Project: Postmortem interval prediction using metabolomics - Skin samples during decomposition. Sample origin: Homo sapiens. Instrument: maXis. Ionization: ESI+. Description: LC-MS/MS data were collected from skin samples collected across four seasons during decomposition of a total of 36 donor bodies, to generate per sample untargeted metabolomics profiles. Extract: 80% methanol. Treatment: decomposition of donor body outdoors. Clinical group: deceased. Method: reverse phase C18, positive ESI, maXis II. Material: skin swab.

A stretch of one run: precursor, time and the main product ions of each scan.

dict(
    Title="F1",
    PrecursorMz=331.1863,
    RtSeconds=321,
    mass=[109.081, 149.058, 150.063, 173.119, 175.098, 181.117, 211.142, 237.213, 277.215, 293.214, 295.206, 295.231, 296.225, 311.266],
    intensity=[17, 100, 30, 24, 15, 16, 16, 19, 15, 15, 15, 29, 21, 15]
)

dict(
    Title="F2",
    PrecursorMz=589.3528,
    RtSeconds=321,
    mass=[187.084, 227.129, 233.084, 241.141, 277.176, 335.208, 337.082, 337.107, 401.239, 411.251, 571.338, 587.275, 587.327, 587.362],
    intensity=[37, 57, 45, 40, 43, 43, 46, 100, 42, 38, 74, 63, 43, 59]
)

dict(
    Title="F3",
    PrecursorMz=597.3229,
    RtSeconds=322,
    mass=[199.148, 227.125, 261.105, 267.146, 267.199, 281.150, 338.101, 387.179, 421.143, 437.200, 594.320, 595.307, 595.417, 597.326],
    intensity=[9, 10, 11, 9, 9, 10, 10, 9, 11, 10, 8, 100, 9, 96]
)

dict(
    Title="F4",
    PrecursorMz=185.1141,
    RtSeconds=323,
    mass=[123.082, 141.963, 149.083, 161.067, 179.025, 185.116],
    intensity=[8, 9, 16, 13, 13, 100]
)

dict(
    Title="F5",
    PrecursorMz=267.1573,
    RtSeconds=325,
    mass=[139.083, 153.129, 183.087, 204.178, 215.029, 216.024, 222.151, 231.182, 239.196, 249.099, 249.128, 249.186, 251.197, 267.155],
    intensity=[12, 11, 13, 10, 14, 5, 11, 11, 14, 12, 7, 8, 11, 100]
)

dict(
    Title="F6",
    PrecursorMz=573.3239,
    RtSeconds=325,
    mass=[149.062, 171.098, 227.117, 261.097, 261.124, 262.110, 337.108, 338.107, 383.219, 401.210, 537.316, 555.316, 556.325, 557.341],
    intensity=[33, 15, 23, 35, 23, 13, 100, 35, 12, 18, 19, 36, 20, 19]
)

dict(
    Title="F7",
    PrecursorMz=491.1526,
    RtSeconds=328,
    mass=[105.029, 149.060, 160.988, 233.080, 334.093, 335.136, 335.173, 346.208, 355.193, 371.088, 475.103, 489.251, 489.286, 489.332],
    intensity=[27, 67, 30, 24, 100, 28, 33, 25, 21, 21, 91, 27, 43, 21]
)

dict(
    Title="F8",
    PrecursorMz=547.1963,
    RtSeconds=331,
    mass=[171.103, 227.123, 233.074, 245.136, 254.081, 337.107, 338.108, 345.202, 401.234, 447.260, 527.275, 531.302, 545.240, 545.347],
    intensity=[4, 8, 24, 5, 4, 100, 20, 4, 4, 4, 5, 7, 5, 19]
)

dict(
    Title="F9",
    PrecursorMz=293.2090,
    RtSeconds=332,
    mass=[93.067, 123.063, 127.115, 133.101, 149.057, 150.070, 159.107, 165.092, 177.128, 191.151, 235.196, 245.161, 277.215, 291.193],
    intensity=[36, 33, 46, 30, 91, 37, 30, 60, 36, 38, 42, 46, 83, 100]
)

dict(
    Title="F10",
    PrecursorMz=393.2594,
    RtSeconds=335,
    mass=[163.070, 175.126, 177.107, 233.041, 247.078, 267.153, 283.094, 309.184, 335.245, 339.243, 371.198, 373.232, 375.220, 377.235],
    intensity=[68, 96, 59, 59, 60, 61, 57, 91, 66, 61, 100, 65, 67, 61]
)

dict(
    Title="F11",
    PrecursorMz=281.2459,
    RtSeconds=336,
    mass=[83.086, 95.088, 97.103, 105.069, 111.115, 121.105, 141.128, 163.149, 245.217, 253.246, 263.233, 265.217, 279.180, 281.244],
    intensity=[25, 24, 39, 22, 43, 25, 23, 35, 25, 23, 44, 26, 35, 100]
)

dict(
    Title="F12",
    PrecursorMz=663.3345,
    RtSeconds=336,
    mass=[249.105, 334.213, 335.199, 337.038, 337.105, 337.234, 349.200, 350.197, 353.068, 365.104, 407.234, 479.216, 485.365, 661.364],
    intensity=[15, 10, 29, 11, 100, 11, 22, 11, 11, 10, 15, 11, 10, 22]
)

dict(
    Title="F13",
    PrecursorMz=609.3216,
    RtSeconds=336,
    mass=[233.078, 267.135, 291.121, 291.202, 337.102, 339.257, 353.025, 353.089, 365.099, 437.222, 606.380, 607.339, 607.394, 609.326],
    intensity=[30, 17, 10, 18, 41, 14, 10, 20, 10, 23, 16, 27, 12, 100]
)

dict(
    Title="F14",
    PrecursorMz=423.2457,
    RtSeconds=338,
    mass=[94.076, 97.062, 118.092, 149.043, 159.113, 179.141, 230.111, 275.082, 306.152, 326.192, 326.275, 327.273, 421.229, 421.258],
    intensity=[25, 23, 26, 23, 26, 26, 26, 24, 28, 25, 67, 41, 37, 100]
)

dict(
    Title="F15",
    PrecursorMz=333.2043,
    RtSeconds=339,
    mass=[121.100, 148.998, 149.027, 149.060, 165.058, 166.056, 173.112, 175.089, 185.101, 217.146, 231.085, 233.073, 279.223, 293.171],
    intensity=[6, 8, 10, 100, 11, 6, 6, 8, 6, 8, 7, 6, 20, 9]
)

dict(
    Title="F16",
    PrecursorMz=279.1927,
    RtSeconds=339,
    mass=[81.069, 96.101, 109.104, 111.124, 137.135, 163.077, 176.154, 207.107, 261.223, 261.245, 262.218, 277.090, 277.220, 279.191],
    intensity=[8, 7, 10, 8, 9, 6, 10, 6, 8, 8, 7, 6, 6, 100]
)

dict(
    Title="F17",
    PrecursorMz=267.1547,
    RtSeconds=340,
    mass=[95.084, 163.068, 183.063, 203.982, 232.949, 248.240, 249.117, 249.174, 250.156, 251.180, 251.202, 259.040, 267.152],
    intensity=[6, 8, 6, 6, 3, 6, 14, 7, 5, 3, 11, 3, 100]
)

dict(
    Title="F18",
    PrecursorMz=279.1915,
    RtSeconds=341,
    mass=[137.131, 154.134, 163.073, 167.026, 167.108, 175.142, 182.149, 184.099, 192.105, 232.027, 243.210, 255.098, 277.111, 279.193],
    intensity=[8, 8, 8, 7, 6, 6, 6, 6, 6, 7, 7, 7, 7, 100]
)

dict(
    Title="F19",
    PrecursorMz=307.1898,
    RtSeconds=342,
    mass=[96.097, 109.089, 185.133, 192.136, 195.127, 209.090, 261.194, 262.177, 265.190, 288.180, 289.177, 289.207, 290.205, 305.220],
    intensity=[39, 40, 31, 100, 51, 36, 30, 31, 41, 75, 58, 38, 32, 30]
)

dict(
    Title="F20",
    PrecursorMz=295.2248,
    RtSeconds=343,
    mass=[95.085, 125.092, 139.151, 141.131, 162.902, 179.106, 195.102, 197.152, 221.158, 225.173, 261.213, 279.229, 293.145, 293.215],
    intensity=[29, 36, 23, 44, 25, 23, 48, 28, 33, 31, 27, 59, 24, 100]
)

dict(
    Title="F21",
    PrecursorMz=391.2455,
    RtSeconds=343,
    mass=[133.095, 149.025, 167.040, 183.068, 189.093, 261.151, 275.111, 301.039, 329.169, 334.229, 364.272, 389.196, 389.230, 391.243],
    intensity=[14, 13, 14, 18, 11, 13, 15, 15, 14, 12, 11, 12, 32, 100]
)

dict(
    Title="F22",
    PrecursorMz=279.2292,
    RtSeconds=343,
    mass=[95.093, 137.126, 151.149, 164.114, 167.103, 195.134, 199.152, 205.088, 217.152, 233.133, 233.201, 245.185, 261.194, 274.014],
    intensity=[86, 71, 60, 100, 62, 56, 80, 58, 65, 72, 68, 69, 64, 71]
)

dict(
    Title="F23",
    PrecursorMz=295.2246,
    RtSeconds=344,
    mass=[95.089, 119.082, 141.129, 143.107, 149.061, 169.155, 191.141, 234.216, 239.129, 277.166, 277.207, 279.224, 293.204, 295.221],
    intensity=[7, 8, 18, 6, 6, 5, 6, 8, 6, 8, 9, 18, 8, 100]
)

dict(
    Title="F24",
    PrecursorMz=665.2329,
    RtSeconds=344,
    mass=[337.104, 338.052, 338.109, 338.236, 351.067, 351.121, 352.111, 353.080, 353.132, 353.217, 365.149, 663.336, 663.383, 663.452],
    intensity=[100, 5, 17, 4, 7, 91, 10, 4, 4, 5, 5, 7, 5, 4]
)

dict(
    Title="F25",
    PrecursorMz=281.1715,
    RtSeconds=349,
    mass=[81.068, 97.061, 134.108, 135.112, 156.140, 200.003, 203.155, 210.146, 211.143, 223.171, 262.192, 265.229, 279.196, 281.171],
    intensity=[11, 8, 9, 7, 7, 8, 11, 9, 7, 10, 8, 7, 18, 100]
)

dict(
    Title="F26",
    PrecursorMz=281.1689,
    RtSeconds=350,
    mass=[84.089, 153.133, 163.154, 171.088, 171.143, 181.123, 222.106, 262.219, 263.231, 264.234, 265.224, 279.146, 279.193, 281.170],
    intensity=[7, 7, 8, 10, 10, 8, 9, 7, 13, 7, 9, 6, 10, 100]
)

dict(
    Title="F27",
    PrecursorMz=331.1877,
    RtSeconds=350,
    mass=[105.033, 149.059, 150.059, 152.118, 178.171, 187.113, 190.153, 194.116, 199.036, 199.082, 251.171, 252.014, 289.123, 313.195],
    intensity=[13, 100, 15, 15, 18, 16, 13, 15, 16, 22, 15, 13, 14, 16]
)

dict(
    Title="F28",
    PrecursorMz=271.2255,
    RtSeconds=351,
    mass=[83.086, 95.077, 97.025, 121.109, 137.094, 165.134, 179.113, 183.102, 193.198, 225.172, 236.200, 237.028, 253.211, 271.222],
    intensity=[21, 24, 18, 19, 22, 19, 24, 19, 17, 21, 24, 18, 33, 100]
)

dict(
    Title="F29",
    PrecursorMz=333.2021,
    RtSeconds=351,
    mass=[105.036, 149.033, 149.058, 173.139, 184.086, 201.155, 210.001, 219.204, 233.081, 246.066, 276.843, 317.214, 331.197, 333.198],
    intensity=[14, 15, 96, 14, 13, 20, 16, 16, 13, 20, 14, 17, 21, 100]
)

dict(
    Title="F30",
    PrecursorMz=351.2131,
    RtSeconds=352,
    mass=[123.002, 153.055, 195.098, 209.097, 215.043, 234.083, 235.118, 241.194, 265.133, 283.145, 349.178, 349.202, 349.232, 351.212],
    intensity=[17, 20, 16, 21, 18, 18, 23, 15, 16, 15, 23, 29, 19, 100]
)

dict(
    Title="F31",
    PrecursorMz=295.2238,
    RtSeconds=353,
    mass=[99.080, 125.064, 138.992, 189.104, 189.170, 249.226, 264.135, 277.139, 277.164, 277.220, 278.215, 279.229, 293.211, 295.220],
    intensity=[30, 25, 24, 33, 25, 66, 23, 34, 24, 64, 26, 40, 100, 86]
)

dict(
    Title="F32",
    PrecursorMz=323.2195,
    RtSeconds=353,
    mass=[97.063, 99.048, 173.130, 178.132, 191.186, 213.048, 225.172, 247.082, 247.208, 251.115, 307.199, 307.257, 321.266, 323.219],
    intensity=[53, 49, 51, 53, 45, 55, 62, 49, 67, 51, 50, 79, 47, 100]
)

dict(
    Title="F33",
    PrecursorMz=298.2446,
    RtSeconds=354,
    mass=[91.055, 95.086, 97.055, 108.051, 149.077, 191.020, 239.234, 251.234, 257.136, 257.232, 269.033, 279.174, 279.232, 280.236],
    intensity=[33, 66, 30, 36, 29, 30, 38, 27, 27, 29, 26, 33, 100, 37]
)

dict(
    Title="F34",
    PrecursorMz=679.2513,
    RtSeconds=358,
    mass=[335.223, 337.105, 338.105, 339.108, 365.135, 366.136],
    intensity=[3, 100, 17, 4, 67, 14]
)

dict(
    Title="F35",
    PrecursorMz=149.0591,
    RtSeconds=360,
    mass=[105.033, 106.041, 131.046, 149.057],
    intensity=[18, 11, 9, 100]
)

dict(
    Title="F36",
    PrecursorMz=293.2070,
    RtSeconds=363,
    mass=[101.059, 125.096, 127.118, 129.076, 179.129, 183.080, 183.103, 183.134, 198.952, 229.062, 259.207, 277.219, 287.152, 293.206],
    intensity=[8, 12, 7, 9, 9, 7, 7, 8, 6, 6, 8, 20, 7, 100]
)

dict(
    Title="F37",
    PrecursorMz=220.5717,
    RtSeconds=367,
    mass=[81.073, 105.030, 137.130, 159.110, 163.054, 163.078, 176.124, 197.011, 203.146, 203.181, 204.027, 208.004, 209.025, 215.022],
    intensity=[20, 100, 15, 17, 5, 46, 17, 22, 26, 15, 18, 10, 14, 18]
)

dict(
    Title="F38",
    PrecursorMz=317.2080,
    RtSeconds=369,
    mass=[85.086, 97.064, 105.037, 106.026, 127.112, 149.061, 150.066, 194.155, 199.168, 235.009, 263.246, 270.257, 299.167, 317.206],
    intensity=[10, 7, 7, 7, 9, 54, 27, 7, 6, 6, 7, 9, 8, 100]
)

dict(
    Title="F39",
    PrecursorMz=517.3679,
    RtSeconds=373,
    mass=[89.061, 133.090, 177.114, 189.121, 196.109, 221.135, 245.135, 267.172, 329.263, 481.361, 499.361, 515.299, 515.355, 517.369],
    intensity=[4, 4, 6, 3, 3, 3, 3, 3, 3, 3, 3, 6, 7, 100]
)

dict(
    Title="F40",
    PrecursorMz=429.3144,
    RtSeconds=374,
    mass=[137.131, 149.096, 181.103, 195.037, 238.204, 335.295, 394.350, 409.289, 410.304, 410.335, 411.319, 414.296, 427.271, 429.316],
    intensity=[3, 3, 3, 3, 3, 3, 4, 3, 4, 7, 4, 4, 4, 100]
)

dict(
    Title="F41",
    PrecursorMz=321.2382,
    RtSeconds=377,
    mass=[97.068, 151.097, 185.148, 199.089, 239.141, 249.038, 257.131, 263.242, 303.237, 304.264, 305.193, 319.224, 319.326, 321.236],
    intensity=[3, 6, 3, 5, 4, 3, 3, 3, 5, 5, 5, 37, 5, 100]
)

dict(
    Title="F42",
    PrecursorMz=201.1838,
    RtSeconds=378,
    mass=[96.087, 103.077, 111.088, 163.143, 179.001],
    intensity=[99, 23, 61, 100, 87]
)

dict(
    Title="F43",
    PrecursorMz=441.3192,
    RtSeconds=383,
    mass=[95.085, 111.122, 125.082, 139.072, 177.122, 195.114, 254.245, 331.196, 363.235, 423.328, 424.278, 425.332, 439.262, 441.316],
    intensity=[6, 7, 6, 7, 7, 7, 6, 9, 6, 8, 9, 8, 7, 100]
)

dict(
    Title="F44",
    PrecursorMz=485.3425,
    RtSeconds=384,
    mass=[85.103, 133.079, 136.095, 147.063, 167.111, 227.234, 241.220, 279.230, 295.220, 297.243, 449.335, 480.263, 483.271, 485.346],
    intensity=[4, 8, 4, 4, 4, 4, 4, 4, 7, 4, 4, 4, 8, 100]
)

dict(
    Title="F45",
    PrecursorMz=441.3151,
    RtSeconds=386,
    mass=[85.101, 99.121, 135.125, 177.111, 183.099, 189.123, 224.152, 279.207, 375.186, 405.305, 411.362, 439.268, 439.368, 441.318],
    intensity=[9, 8, 8, 11, 8, 8, 8, 8, 8, 10, 9, 16, 9, 100]
)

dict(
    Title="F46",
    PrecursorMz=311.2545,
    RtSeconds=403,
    mass=[83.077, 109.105, 111.122, 135.116, 151.149, 183.168, 195.136, 197.158, 208.170, 231.176, 265.235, 269.234, 277.060, 311.254],
    intensity=[2, 3, 2, 2, 2, 3, 4, 12, 2, 2, 3, 3, 3, 100]
)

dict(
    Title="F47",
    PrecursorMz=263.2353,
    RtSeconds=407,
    mass=[91.051, 95.085, 105.027, 107.081, 121.094, 155.137, 175.101, 175.151, 219.214, 224.888, 245.183, 245.225, 246.222, 263.232],
    intensity=[11, 13, 13, 11, 31, 6, 16, 14, 15, 15, 32, 78, 14, 100]
)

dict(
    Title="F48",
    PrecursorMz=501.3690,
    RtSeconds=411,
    mass=[111.049, 133.052, 163.027, 180.116, 197.149, 203.103, 296.146, 387.185, 443.274, 443.333, 456.154, 457.333, 499.322, 501.363],
    intensity=[1, 1, 1, 1, 1, 1, 1, 1, 2, 5, 1, 2, 4, 100]
)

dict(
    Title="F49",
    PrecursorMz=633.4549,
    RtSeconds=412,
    mass=[113.092, 139.077, 201.127, 211.131, 274.138, 308.180, 337.106, 359.249, 391.743, 630.486, 631.343, 631.429, 631.507, 633.454],
    intensity=[3, 2, 3, 3, 3, 2, 4, 3, 3, 3, 3, 10, 3, 100]
)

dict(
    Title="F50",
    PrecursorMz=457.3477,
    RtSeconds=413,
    mass=[173.090, 177.085, 189.164, 207.175, 208.182, 229.134, 229.158, 230.168, 233.147, 234.156, 247.164, 438.339, 455.350, 457.345],
    intensity=[2, 2, 2, 5, 3, 3, 9, 4, 6, 3, 5, 4, 27, 100]
)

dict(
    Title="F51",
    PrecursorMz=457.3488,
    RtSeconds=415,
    mass=[143.066, 177.119, 182.115, 207.173, 213.166, 229.163, 233.156, 255.194, 299.206, 421.344, 437.355, 455.291, 455.341, 457.348],
    intensity=[2, 2, 2, 2, 2, 2, 2, 2, 2, 2, 2, 3, 12, 100]
)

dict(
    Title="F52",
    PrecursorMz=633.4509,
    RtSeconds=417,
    mass=[126.105, 307.152, 311.215, 311.255, 317.166, 337.103, 338.114, 347.259, 365.147, 613.412, 630.425, 631.310, 631.412, 633.453],
    intensity=[2, 2, 3, 12, 2, 9, 3, 4, 2, 2, 3, 3, 11, 100]
)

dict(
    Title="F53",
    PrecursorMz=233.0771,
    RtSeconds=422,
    mass=[229.804, 233.075],
    intensity=[2, 100]
)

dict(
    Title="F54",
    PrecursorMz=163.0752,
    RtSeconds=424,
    mass=[105.034, 163.077],
    intensity=[67, 100]
)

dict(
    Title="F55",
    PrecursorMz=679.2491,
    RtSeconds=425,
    mass=[337.103, 338.105, 355.278, 365.135, 365.235, 366.143, 367.112, 367.140, 367.154, 677.334, 677.467, 677.500],
    intensity=[50, 18, 4, 100, 3, 23, 3, 4, 4, 5, 23, 18]
)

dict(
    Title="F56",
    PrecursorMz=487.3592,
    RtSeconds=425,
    mass=[119.841, 155.052, 155.130, 171.118, 247.144, 269.131, 311.203, 325.248, 335.202, 467.343, 469.343, 485.283, 485.346, 487.362],
    intensity=[4, 4, 4, 4, 5, 4, 5, 4, 5, 5, 7, 8, 8, 100]
)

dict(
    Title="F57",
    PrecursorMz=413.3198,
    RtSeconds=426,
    mass=[81.067, 95.047, 95.090, 109.099, 123.083, 125.096, 163.104, 217.192, 393.353, 394.347, 395.368, 411.317, 411.356, 413.320],
    intensity=[2, 3, 3, 3, 3, 3, 4, 3, 2, 3, 2, 5, 18, 100]
)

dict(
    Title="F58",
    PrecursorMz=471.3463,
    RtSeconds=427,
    mass=[97.067, 189.115, 206.156, 209.154, 261.108, 271.175, 277.220, 293.280, 383.324, 425.327, 435.363, 453.336, 454.364, 469.342],
    intensity=[25, 35, 25, 27, 44, 30, 30, 25, 38, 26, 27, 100, 35, 36]
)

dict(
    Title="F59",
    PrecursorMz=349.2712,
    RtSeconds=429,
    mass=[133.080, 151.094, 165.094, 175.148, 246.119, 249.196, 313.275, 333.275, 334.171, 347.274],
    intensity=[100, 96, 66, 70, 41, 59, 72, 43, 66, 88]
)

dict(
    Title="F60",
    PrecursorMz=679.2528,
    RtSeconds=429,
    mass=[260.125, 275.208, 337.103, 338.111, 365.069, 365.135, 366.142, 367.124, 367.154, 553.281, 659.420, 676.419, 677.330, 677.461],
    intensity=[4, 5, 68, 16, 9, 100, 23, 4, 5, 5, 4, 5, 6, 41]
)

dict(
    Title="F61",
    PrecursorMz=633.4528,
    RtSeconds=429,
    mass=[155.109, 175.088, 211.146, 321.184, 325.253, 331.166, 333.281, 337.104, 365.139, 630.219, 630.388, 631.316, 631.415, 633.451],
    intensity=[4, 3, 4, 4, 4, 4, 4, 9, 3, 3, 6, 5, 26, 100]
)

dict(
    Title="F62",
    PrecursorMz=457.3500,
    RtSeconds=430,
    mass=[152.153, 199.133, 245.224, 263.149, 273.142, 315.248, 325.289, 326.292, 326.309, 327.273, 391.189, 439.366, 455.324, 457.345],
    intensity=[3, 5, 3, 3, 3, 3, 8, 3, 3, 6, 3, 6, 14, 100]
)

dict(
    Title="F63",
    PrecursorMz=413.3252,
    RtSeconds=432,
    mass=[148.066, 163.076, 181.125, 183.119, 197.139, 229.163, 281.233, 295.249, 387.314, 393.348, 411.209, 411.268, 411.324, 411.363],
    intensity=[11, 14, 10, 11, 11, 13, 10, 11, 12, 14, 11, 12, 48, 100]
)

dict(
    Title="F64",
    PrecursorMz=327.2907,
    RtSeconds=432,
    mass=[91.053, 97.104, 123.119, 155.120, 165.128, 179.120, 181.161, 249.253, 281.275, 285.278, 291.263, 325.199, 325.264, 327.290],
    intensity=[16, 18, 16, 22, 24, 19, 13, 15, 13, 18, 62, 63, 100, 66]
)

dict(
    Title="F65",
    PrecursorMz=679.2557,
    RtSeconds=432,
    mass=[337.103, 338.112, 365.137, 366.137, 677.369, 677.474],
    intensity=[44, 10, 100, 25, 7, 48]
)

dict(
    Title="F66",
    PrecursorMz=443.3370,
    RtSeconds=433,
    mass=[83.049, 109.071, 216.111, 219.161, 233.064, 233.081, 251.183, 353.209, 365.276, 370.315, 425.339, 427.219, 441.318, 443.331],
    intensity=[6, 8, 6, 7, 5, 9, 8, 5, 6, 5, 6, 7, 17, 100]
)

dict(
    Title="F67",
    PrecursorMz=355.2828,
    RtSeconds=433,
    mass=[95.085, 96.087, 97.103, 133.089, 197.164, 237.208, 259.162, 265.238, 267.214, 279.116, 296.154, 331.292, 335.256, 353.256],
    intensity=[30, 27, 25, 36, 32, 24, 26, 32, 25, 31, 37, 62, 31, 100]
)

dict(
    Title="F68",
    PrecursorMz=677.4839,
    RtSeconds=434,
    mass=[337.104, 338.111, 339.095, 365.135, 366.138, 367.118, 675.430, 677.477],
    intensity=[60, 20, 3, 100, 21, 3, 4, 92]
)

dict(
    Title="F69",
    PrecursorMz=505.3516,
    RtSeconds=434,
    mass=[169.113, 189.104, 209.076, 239.122, 267.148, 279.207, 281.142, 295.246, 319.265, 502.313, 502.361, 503.305, 503.383, 505.351],
    intensity=[3, 5, 3, 3, 3, 4, 3, 3, 3, 5, 7, 9, 6, 100]
)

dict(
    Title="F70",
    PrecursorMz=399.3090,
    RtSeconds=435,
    mass=[141.056, 161.131, 167.099, 173.130, 183.128, 199.071, 257.193, 263.266, 265.248, 294.231, 383.331, 397.305, 397.355, 399.311],
    intensity=[5, 7, 5, 4, 7, 5, 5, 5, 5, 5, 7, 13, 9, 100]
)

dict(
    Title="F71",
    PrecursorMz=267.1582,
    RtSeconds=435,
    mass=[95.088, 111.116, 171.101, 192.146, 233.202, 250.152, 265.074, 267.156],
    intensity=[12, 12, 10, 13, 10, 11, 11, 100]
)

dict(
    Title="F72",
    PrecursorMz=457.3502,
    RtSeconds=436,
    mass=[175.147, 191.178, 395.325, 396.323, 401.342, 419.341, 421.338, 439.271, 439.308, 439.365, 440.362, 441.321, 455.348, 457.351],
    intensity=[4, 7, 9, 4, 4, 7, 5, 4, 5, 6, 8, 3, 51, 100]
)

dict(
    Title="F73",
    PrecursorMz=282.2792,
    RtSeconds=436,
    mass=[97.063, 113.097, 121.108, 129.098, 135.121, 152.147, 167.142, 179.142, 195.167, 217.186, 245.234, 265.230, 266.197, 282.276],
    intensity=[19, 22, 21, 19, 22, 20, 23, 19, 26, 22, 21, 38, 20, 100]
)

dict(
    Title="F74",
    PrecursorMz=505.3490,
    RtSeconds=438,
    mass=[95.089, 166.112, 167.141, 185.067, 221.139, 251.090, 283.137, 283.194, 466.317, 486.357, 502.342, 502.375, 503.343, 505.346],
    intensity=[4, 4, 4, 4, 4, 4, 3, 4, 5, 3, 15, 15, 16, 100]
)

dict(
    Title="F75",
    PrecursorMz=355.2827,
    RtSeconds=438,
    mass=[114.867, 141.120, 185.141, 199.058, 202.161, 218.873, 255.225, 265.241, 313.287, 335.297, 349.298, 350.313, 353.266, 355.278],
    intensity=[9, 7, 7, 7, 7, 9, 9, 10, 8, 10, 7, 9, 15, 100]
)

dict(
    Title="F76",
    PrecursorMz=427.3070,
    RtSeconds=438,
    mass=[125.062, 243.179, 259.087, 272.128, 277.190, 279.150, 283.266, 340.276, 385.181, 393.347, 407.327, 409.333, 410.319, 425.337],
    intensity=[65, 92, 63, 56, 70, 57, 89, 63, 59, 57, 60, 89, 82, 100]
)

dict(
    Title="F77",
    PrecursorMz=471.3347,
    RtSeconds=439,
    mass=[171.062, 186.142, 189.157, 282.250, 299.257, 340.271, 351.317, 411.304, 451.336, 452.384, 455.324, 468.409, 469.332, 471.328],
    intensity=[6, 9, 6, 7, 6, 9, 6, 16, 6, 7, 9, 8, 8, 100]
)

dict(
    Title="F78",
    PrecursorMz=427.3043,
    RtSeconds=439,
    mass=[95.079, 127.072, 159.118, 203.182, 232.187, 251.166, 299.254, 300.253, 301.209, 340.273, 381.323, 409.338, 425.219, 427.309],
    intensity=[11, 16, 11, 10, 10, 11, 22, 10, 11, 11, 23, 13, 10, 100]
)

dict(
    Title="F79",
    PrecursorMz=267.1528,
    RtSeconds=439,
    mass=[107.078, 189.116, 197.111, 213.131, 249.101, 249.132, 249.227, 249.251, 265.146, 267.150],
    intensity=[10, 10, 9, 10, 11, 9, 5, 13, 21, 100]
)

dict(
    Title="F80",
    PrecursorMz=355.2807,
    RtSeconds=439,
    mass=[95.036, 95.083, 114.036, 135.125, 151.075, 239.158, 300.013, 331.277, 331.306, 332.309, 335.290, 353.195, 353.268, 355.279],
    intensity=[9, 10, 10, 8, 8, 8, 8, 10, 8, 9, 9, 11, 24, 100]
)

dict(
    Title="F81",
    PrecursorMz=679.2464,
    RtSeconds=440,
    mass=[337.107, 338.098, 365.134, 366.138, 677.368, 677.432, 677.476],
    intensity=[51, 8, 100, 11, 4, 7, 5]
)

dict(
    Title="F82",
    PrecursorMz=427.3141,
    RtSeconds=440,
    mass=[109.129, 127.110, 145.090, 189.018, 201.153, 244.116, 265.250, 299.256, 353.283, 381.322, 389.328, 409.351, 411.299, 425.331],
    intensity=[58, 70, 53, 48, 45, 44, 44, 58, 65, 61, 52, 50, 92, 100]
)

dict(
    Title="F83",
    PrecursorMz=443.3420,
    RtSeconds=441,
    mass=[95.085, 118.096, 143.068, 153.092, 269.196, 327.246, 381.304, 409.270, 423.344, 425.334, 427.330, 441.218, 441.314, 441.354],
    intensity=[39, 47, 48, 67, 38, 54, 56, 43, 76, 95, 59, 47, 100, 68]
)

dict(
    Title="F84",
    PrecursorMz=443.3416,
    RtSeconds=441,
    mass=[157.088, 157.161, 229.190, 231.114, 301.226, 325.244, 359.333, 391.332, 407.336, 427.321, 427.353, 441.317, 441.358, 443.336],
    intensity=[7, 10, 8, 8, 7, 8, 8, 7, 8, 13, 10, 25, 8, 100]
)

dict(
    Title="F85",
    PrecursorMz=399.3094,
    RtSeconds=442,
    mass=[177.116, 182.124, 189.108, 203.115, 263.238, 265.179, 279.237, 331.103, 382.346, 383.332, 397.221, 397.296, 397.328, 399.307],
    intensity=[11, 10, 10, 9, 9, 10, 11, 9, 11, 10, 9, 35, 23, 100]
)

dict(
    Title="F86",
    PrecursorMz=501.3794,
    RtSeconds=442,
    mass=[97.103, 143.078, 161.138, 227.099, 228.128, 233.049, 238.107, 246.141, 261.130, 319.214, 321.299, 498.371, 499.331, 499.371],
    intensity=[37, 31, 26, 30, 33, 28, 31, 38, 30, 25, 30, 29, 100, 54]
)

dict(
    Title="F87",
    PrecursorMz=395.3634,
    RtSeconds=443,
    mass=[80.033, 110.108, 121.111, 123.116, 136.116, 139.149, 144.080, 228.234, 262.260, 267.227, 287.280, 379.321, 393.270, 395.359],
    intensity=[16, 21, 15, 15, 19, 36, 14, 17, 14, 15, 14, 37, 16, 100]
)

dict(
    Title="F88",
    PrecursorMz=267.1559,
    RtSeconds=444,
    mass=[106.079, 150.137, 153.067, 177.097, 191.184, 197.117, 249.142, 250.151, 265.146, 267.154],
    intensity=[10, 9, 10, 11, 9, 16, 10, 3, 6, 100]
)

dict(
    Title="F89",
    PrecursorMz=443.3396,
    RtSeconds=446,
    mass=[137.062, 140.080, 187.099, 233.064, 400.296, 423.346, 423.408, 425.342, 426.359, 427.297, 427.343, 428.301, 441.328, 443.334],
    intensity=[9, 9, 11, 11, 9, 15, 11, 19, 10, 13, 15, 12, 47, 100]
)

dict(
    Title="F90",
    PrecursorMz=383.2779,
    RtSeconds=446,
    mass=[97.062, 133.102, 145.095, 157.078, 225.116, 242.183, 253.174, 279.235, 291.264, 303.309, 309.255, 365.330, 381.256, 381.302],
    intensity=[68, 100, 53, 53, 70, 60, 74, 60, 74, 69, 56, 81, 57, 82]
)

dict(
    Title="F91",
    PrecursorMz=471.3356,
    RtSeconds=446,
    mass=[85.083, 139.147, 233.069, 251.191, 261.102, 269.216, 327.282, 425.344, 430.318, 453.339, 454.329, 469.292, 469.353, 471.330],
    intensity=[12, 13, 14, 12, 20, 14, 11, 11, 15, 20, 13, 15, 14, 100]
)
